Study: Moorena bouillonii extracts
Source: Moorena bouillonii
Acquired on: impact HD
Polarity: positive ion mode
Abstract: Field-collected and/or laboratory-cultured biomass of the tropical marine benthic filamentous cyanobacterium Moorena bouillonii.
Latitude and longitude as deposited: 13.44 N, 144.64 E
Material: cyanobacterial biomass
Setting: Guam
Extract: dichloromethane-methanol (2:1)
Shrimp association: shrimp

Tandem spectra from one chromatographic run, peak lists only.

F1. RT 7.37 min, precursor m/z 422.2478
[97.035,6%] / [100.083,12%] / [109.074,10%] / [114.100,100%] / [115.104,6%] / [161.111,6%] / [166.102,7%] / [180.086,6%] / [333.234,6%] / [419.267,6%] / [420.271,12%] / [422.246,22%]

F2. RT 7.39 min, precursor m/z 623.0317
[125.965,4%] / [269.924,5%] / [287.935,4%] / [289.931,8%] / [291.928,4%] / [329.949,4%] / [331.945,12%] / [333.940,5%] / [351.951,9%] / [353.948,5%] / [373.957,4%] / [393.964,25%] / [395.959,4%] / [413.970,13%] / [415.966,13%] / [455.983,19%] / [457.980,6%] / [475.990,22%] / [477.985,36%] / [478.985,4%] / [540.004,90%] / [541.007,10%] / [558.015,31%] / [623.032,100%]

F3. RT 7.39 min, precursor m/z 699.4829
[173.068,1%] / [237.065,1%] / [299.048,1%] / [311.283,5%] / [312.289,1%] / [355.060,3%] / [359.017,1%] / [527.406,3%] / [528.422,1%] / [613.442,32%] / [614.448,12%] / [615.447,3%] / [641.491,3%] / [696.552,1%] / [696.659,1%] / [696.738,2%] / [697.394,1%] / [697.478,2%] / [697.550,5%] / [697.649,3%] / [699.483,100%]

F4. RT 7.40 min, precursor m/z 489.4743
[110.058,7%] / [151.101,4%] / [152.109,3%] / [166.124,18%] / [167.131,2%] / [198.116,17%] / [207.168,7%] / [208.168,3%] / [221.182,5%] / [222.193,2%] / [349.312,2%] / [370.238,2%] / [419.392,2%] / [486.407,2%] / [487.313,3%] / [487.352,6%] / [489.475,100%]

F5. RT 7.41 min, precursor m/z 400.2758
[398.267,6%] / [400.276,100%]

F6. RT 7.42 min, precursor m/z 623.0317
[269.923,4%] / [289.930,5%] / [290.917,4%] / [331.944,9%] / [333.938,4%] / [351.952,7%] / [353.946,5%] / [373.958,3%] / [393.964,22%] / [395.959,4%] / [413.971,12%] / [415.966,13%] / [455.982,18%] / [457.977,6%] / [475.989,19%] / [477.986,35%] / [478.982,4%] / [540.004,88%] / [541.008,11%] / [558.015,29%] / [623.032,100%]

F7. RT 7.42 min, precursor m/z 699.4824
[223.046,2%] / [237.064,3%] / [284.998,1%] / [299.051,2%] / [311.286,7%] / [355.059,3%] / [356.061,2%] / [359.021,2%] / [444.276,1%] / [444.305,2%] / [527.411,4%] / [611.654,1%] / [613.443,26%] / [614.450,10%] / [615.459,2%] / [641.481,2%] / [696.598,1%] / [696.629,2%] / [697.476,2%] / [697.549,7%] / [697.643,4%] / [697.738,3%] / [699.483,100%]

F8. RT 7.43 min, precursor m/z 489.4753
[105.040,2%] / [110.056,4%] / [151.100,6%] / [166.124,17%] / [198.117,14%] / [207.166,11%] / [221.180,2%] / [419.390,2%] / [487.359,6%] / [487.403,2%] / [487.492,2%] / [489.475,100%]

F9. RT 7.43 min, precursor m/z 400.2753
[114.102,5%] / [164.083,4%] / [364.305,5%] / [398.278,5%] / [400.275,100%]

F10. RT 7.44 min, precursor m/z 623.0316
[269.923,4%] / [287.935,5%] / [289.932,9%] / [290.916,5%] / [291.928,4%] / [311.937,4%] / [331.944,13%] / [333.941,4%] / [351.951,9%] / [353.947,5%] / [373.959,5%] / [393.963,23%] / [395.959,4%] / [413.971,16%] / [415.966,12%] / [455.981,20%] / [457.980,7%] / [475.991,24%] / [477.986,37%] / [478.984,4%] / [540.004,100%] / [541.005,11%] / [558.014,33%] / [559.018,4%] / [623.032,98%]

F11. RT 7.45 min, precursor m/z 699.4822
[123.015,4%] / [137.035,3%] / [149.020,3%] / [223.046,3%] / [237.062,2%] / [284.995,2%] / [299.048,3%] / [311.285,10%] / [312.284,5%] / [355.064,7%] / [356.059,3%] / [359.019,3%] / [527.404,3%] / [613.441,29%] / [613.597,3%] / [614.445,9%] / [615.452,6%] / [641.486,3%] / [695.577,2%] / [696.549,2%] / [696.595,5%] / [696.651,6%] / [696.735,6%] / [697.550,13%] / [697.632,5%] / [699.484,100%]

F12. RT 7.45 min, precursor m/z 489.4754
[96.039,3%] / [110.057,5%] / [151.100,10%] / [166.125,16%] / [179.131,2%] / [193.065,2%] / [198.116,16%] / [199.117,2%] / [207.169,7%] / [419.394,5%] / [487.322,3%] / [487.358,4%] / [487.494,2%] / [489.474,100%]

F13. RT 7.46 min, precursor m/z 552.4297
[81.037,11%] / [93.040,12%] / [95.056,10%] / [105.040,17%] / [119.058,22%] / [121.073,18%] / [122.077,10%] / [133.077,11%] / [135.092,15%] / [143.064,14%] / [145.077,30%] / [147.093,16%] / [157.079,27%] / [159.096,11%] / [161.110,12%] / [171.095,30%] / [172.100,11%] / [173.110,21%] / [175.126,21%] / [177.141,11%] / [183.098,29%] / [189.143,13%] / [195.097,19%] / [197.112,19%] / [201.145,24%] / [205.142,11%] / [209.115,25%] / [211.129,11%] / [221.116,12%] / [223.131,18%] / [249.148,15%] / [255.197,11%] / [459.353,15%] / [460.364,25%] / [550.632,100%] / [552.426,15%]

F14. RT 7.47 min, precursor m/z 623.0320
[269.924,4%] / [287.936,5%] / [289.931,7%] / [290.915,4%] / [291.926,4%] / [329.947,5%] / [331.944,10%] / [333.939,4%] / [351.951,8%] / [353.948,4%] / [373.957,4%] / [393.963,24%] / [413.971,13%] / [415.966,12%] / [455.983,20%] / [457.979,7%] / [475.990,20%] / [477.986,36%] / [540.004,91%] / [541.005,11%] / [558.015,28%] / [559.017,4%] / [623.031,100%]

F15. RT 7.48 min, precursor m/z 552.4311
[105.043,19%] / [107.058,31%] / [109.072,21%] / [119.058,42%] / [121.074,25%] / [131.062,19%] / [133.076,31%] / [145.077,34%] / [147.093,17%] / [157.079,52%] / [159.096,40%] / [171.095,31%] / [173.110,25%] / [175.127,26%] / [177.142,25%] / [183.096,20%] / [185.112,24%] / [187.128,24%] / [189.141,15%] / [195.098,28%] / [197.114,23%] / [199.128,20%] / [201.147,17%] / [203.126,15%] / [205.138,16%] / [207.098,12%] / [209.115,24%] / [211.131,25%] / [213.150,18%] / [223.129,16%] / [241.181,17%] / [255.198,15%] / [460.364,48%] / [461.366,15%] / [550.625,100%] / [552.433,15%]

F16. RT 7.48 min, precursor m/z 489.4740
[109.073,2%] / [110.056,6%] / [142.053,2%] / [151.100,12%] / [166.126,16%] / [198.117,14%] / [207.168,11%] / [208.171,2%] / [221.185,4%] / [315.108,2%] / [370.243,4%] / [419.398,4%] / [487.320,5%] / [487.360,7%] / [487.409,2%] / [489.474,100%]

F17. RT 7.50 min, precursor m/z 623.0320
[269.922,4%] / [289.929,6%] / [290.916,4%] / [331.943,11%] / [351.953,7%] / [353.947,4%] / [373.956,4%] / [393.964,22%] / [395.960,5%] / [413.970,15%] / [415.965,12%] / [455.983,18%] / [457.980,7%] / [475.989,22%] / [477.985,36%] / [478.985,4%] / [540.004,99%] / [541.007,11%] / [558.015,30%] / [623.031,100%]

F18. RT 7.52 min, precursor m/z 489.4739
[110.056,9%] / [114.100,3%] / [151.100,9%] / [166.126,11%] / [167.125,2%] / [198.117,15%] / [207.168,6%] / [221.184,5%] / [349.315,2%] / [419.396,3%] / [486.422,2%] / [487.315,3%] / [487.360,3%] / [487.485,3%] / [489.475,100%]

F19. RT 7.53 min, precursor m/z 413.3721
[83.050,5%] / [93.040,4%] / [97.035,22%] / [107.058,4%] / [109.037,100%] / [109.073,8%] / [119.059,7%] / [121.038,4%] / [121.077,5%] / [123.053,17%] / [123.094,4%] / [147.094,8%] / [151.124,5%] / [159.094,5%] / [163.091,5%] / [241.181,7%] / [255.193,5%] / [395.357,4%] / [411.225,7%] / [413.370,48%]

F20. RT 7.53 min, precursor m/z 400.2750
[362.241,7%] / [400.274,100%]

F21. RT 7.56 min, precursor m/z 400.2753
[397.426,4%] / [398.281,8%] / [400.274,100%]

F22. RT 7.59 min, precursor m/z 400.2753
[123.018,4%] / [400.276,100%]

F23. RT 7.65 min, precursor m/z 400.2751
[123.017,3%] / [184.870,4%] / [400.275,100%]

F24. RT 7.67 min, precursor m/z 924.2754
[149.023,7%] / [167.034,7%] / [223.046,19%] / [224.050,5%] / [225.027,10%] / [239.077,3%] / [266.985,4%] / [281.037,14%] / [284.997,15%] / [297.070,5%] / [299.050,34%] / [300.050,10%] / [301.045,5%] / [341.012,9%] / [355.061,100%] / [356.060,29%] / [357.058,17%] / [358.063,5%] / [359.019,33%] / [360.021,11%] / [361.020,6%] / [371.092,49%] / [372.096,16%] / [373.077,11%] / [415.025,4%] / [429.083,37%] / [430.085,12%] / [431.086,6%] / [432.083,3%] / [445.114,19%] / [921.557,3%]

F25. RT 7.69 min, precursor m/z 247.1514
[83.029,7%] / [107.032,12%] / [124.061,100%] / [125.066,5%] / [148.064,26%] / [165.093,10%]

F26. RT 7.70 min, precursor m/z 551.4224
[95.056,25%] / [105.043,27%] / [107.058,38%] / [119.059,41%] / [121.075,35%] / [123.089,32%] / [133.038,72%] / [133.074,39%] / [139.087,28%] / [143.064,45%] / [145.077,100%] / [147.093,43%] / [155.064,24%] / [157.081,54%] / [161.111,49%] / [169.077,32%] / [171.096,61%] / [175.093,24%] / [175.127,40%] / [177.143,46%] / [181.081,29%] / [183.098,41%] / [185.111,44%] / [187.127,42%] / [195.097,41%] / [199.130,44%] / [203.162,35%] / [205.141,60%] / [209.112,43%] / [283.196,37%] / [299.052,30%] / [459.357,43%] / [548.521,27%] / [549.250,34%] / [549.470,46%] / [551.418,62%]

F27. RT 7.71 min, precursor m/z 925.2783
[149.023,5%] / [167.037,7%] / [223.047,10%] / [225.028,6%] / [225.045,7%] / [239.077,9%] / [281.043,5%] / [284.998,16%] / [297.066,6%] / [299.051,24%] / [300.049,10%] / [301.053,9%] / [303.012,4%] / [341.010,11%] / [355.060,100%] / [356.061,45%] / [357.058,28%] / [359.021,40%] / [360.017,14%] / [361.018,7%] / [371.093,44%] / [372.097,15%] / [373.085,6%] / [415.033,7%] / [429.082,29%] / [430.081,10%] / [431.083,11%] / [445.114,13%] / [446.117,5%] / [922.536,5%]

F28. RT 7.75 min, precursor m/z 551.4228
[105.040,44%] / [107.058,45%] / [119.062,31%] / [121.077,36%] / [123.091,46%] / [133.038,33%] / [133.077,46%] / [135.091,23%] / [145.079,61%] / [147.094,30%] / [149.072,49%] / [151.088,23%] / [157.078,90%] / [159.095,44%] / [161.111,23%] / [169.081,42%] / [171.093,34%] / [173.112,38%] / [175.128,44%] / [185.110,26%] / [187.127,49%] / [195.081,34%] / [197.114,28%] / [205.141,100%] / [226.149,22%] / [235.128,39%] / [237.151,32%] / [459.354,25%] / [548.463,31%] / [549.347,35%] / [549.620,23%] / [551.431,62%]

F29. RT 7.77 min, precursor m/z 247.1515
[107.033,13%] / [124.061,100%] / [125.063,4%] / [148.064,18%] / [165.092,5%]

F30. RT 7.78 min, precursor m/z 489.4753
[110.055,7%] / [123.053,4%] / [151.100,16%] / [152.103,6%] / [166.124,8%] / [198.117,11%] / [207.164,11%] / [221.185,4%] / [336.791,5%] / [370.243,5%] / [371.240,4%] / [486.483,4%] / [487.326,8%] / [487.412,12%] / [487.504,5%] / [489.475,100%]

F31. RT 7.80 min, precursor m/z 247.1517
[107.032,16%] / [124.061,100%] / [125.065,8%] / [148.063,37%] / [165.091,9%]

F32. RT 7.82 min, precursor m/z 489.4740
[110.057,4%] / [151.100,3%] / [166.125,14%] / [179.137,4%] / [198.116,12%] / [207.169,9%] / [221.183,5%] / [370.239,3%] / [486.496,4%] / [487.352,9%] / [487.405,11%] / [487.496,4%] / [489.475,100%]

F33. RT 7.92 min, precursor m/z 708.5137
[90.060,8%] / [308.098,5%] / [393.217,8%] / [439.199,21%] / [440.199,11%] / [491.460,5%] / [495.262,100%] / [496.264,34%] / [497.265,9%] / [498.293,9%] / [499.294,5%] / [551.325,99%] / [552.332,45%] / [553.336,9%] / [607.390,75%] / [608.396,44%] / [609.399,9%] / [663.450,55%] / [664.457,35%] / [665.454,7%] / [705.372,6%] / [705.505,8%] / [705.587,7%] / [705.652,6%] / [706.358,16%] / [706.589,10%] / [706.660,6%]

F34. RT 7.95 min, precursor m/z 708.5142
[338.329,4%] / [363.162,3%] / [437.315,4%] / [439.203,18%] / [495.263,76%] / [496.267,27%] / [497.274,7%] / [498.296,9%] / [551.328,100%] / [552.331,46%] / [553.333,7%] / [607.392,83%] / [608.393,29%] / [609.397,11%] / [622.338,4%] / [625.481,3%] / [663.456,64%] / [664.459,41%] / [665.459,5%] / [705.433,3%] / [705.526,5%] / [705.658,5%] / [706.365,9%] / [706.477,3%] / [706.564,5%] / [706.641,5%]

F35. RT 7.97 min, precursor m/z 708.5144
[338.334,5%] / [439.199,9%] / [440.206,3%] / [495.263,70%] / [496.264,23%] / [497.270,4%] / [498.288,5%] / [551.326,100%] / [552.333,44%] / [553.333,6%] / [607.393,90%] / [608.395,40%] / [609.404,6%] / [663.454,58%] / [664.460,39%] / [665.468,9%] / [706.369,4%] / [706.549,4%] / [706.641,4%]

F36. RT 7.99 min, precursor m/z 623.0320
[125.966,4%] / [269.924,4%] / [287.935,5%] / [289.932,7%] / [291.926,5%] / [299.184,8%] / [313.199,6%] / [327.252,6%] / [331.945,11%] / [333.943,5%] / [351.953,8%] / [352.935,4%] / [353.945,5%] / [393.964,19%] / [395.963,4%] / [411.976,4%] / [413.970,15%] / [415.967,15%] / [455.983,16%] / [457.978,7%] / [475.991,22%] / [477.985,32%] / [540.003,91%] / [541.004,10%] / [558.014,28%] / [590.417,6%] / [623.032,100%]

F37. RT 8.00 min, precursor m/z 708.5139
[393.217,4%] / [439.196,13%] / [440.205,4%] / [495.261,100%] / [496.267,30%] / [497.271,4%] / [498.295,8%] / [551.328,93%] / [552.330,39%] / [553.333,7%] / [607.391,87%] / [608.395,35%] / [609.396,5%] / [663.454,63%] / [664.457,32%] / [665.459,6%] / [687.484,3%] / [706.361,4%]

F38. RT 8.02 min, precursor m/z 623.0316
[125.966,5%] / [287.935,5%] / [289.932,7%] / [291.925,4%] / [299.185,6%] / [309.938,5%] / [311.939,5%] / [313.202,5%] / [327.253,4%] / [329.947,5%] / [331.942,15%] / [333.939,4%] / [351.950,10%] / [371.959,4%] / [373.955,4%] / [393.964,24%] / [395.960,4%] / [413.968,13%] / [415.967,14%] / [455.982,20%] / [456.983,4%] / [457.982,7%] / [475.990,24%] / [477.985,36%] / [478.987,5%] / [540.003,100%] / [541.009,11%] / [558.015,33%] / [590.418,4%] / [623.032,97%]

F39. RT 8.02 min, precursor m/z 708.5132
[226.125,4%] / [338.332,5%] / [383.138,5%] / [439.198,20%] / [440.198,5%] / [491.461,3%] / [495.263,87%] / [496.265,31%] / [497.268,7%] / [498.296,10%] / [551.326,100%] / [552.331,35%] / [553.336,5%] / [607.391,90%] / [608.395,41%] / [609.396,9%] / [652.467,4%] / [663.456,59%] / [664.457,23%] / [665.461,7%] / [705.490,4%] / [705.539,5%] / [706.360,5%] / [706.578,4%]

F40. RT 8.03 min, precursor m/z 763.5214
[101.042,100%] / [102.046,8%] / [524.458,4%] / [625.476,6%] / [626.480,5%] / [639.693,4%] / [760.650,6%] / [760.700,15%] / [760.764,6%] / [761.698,11%]
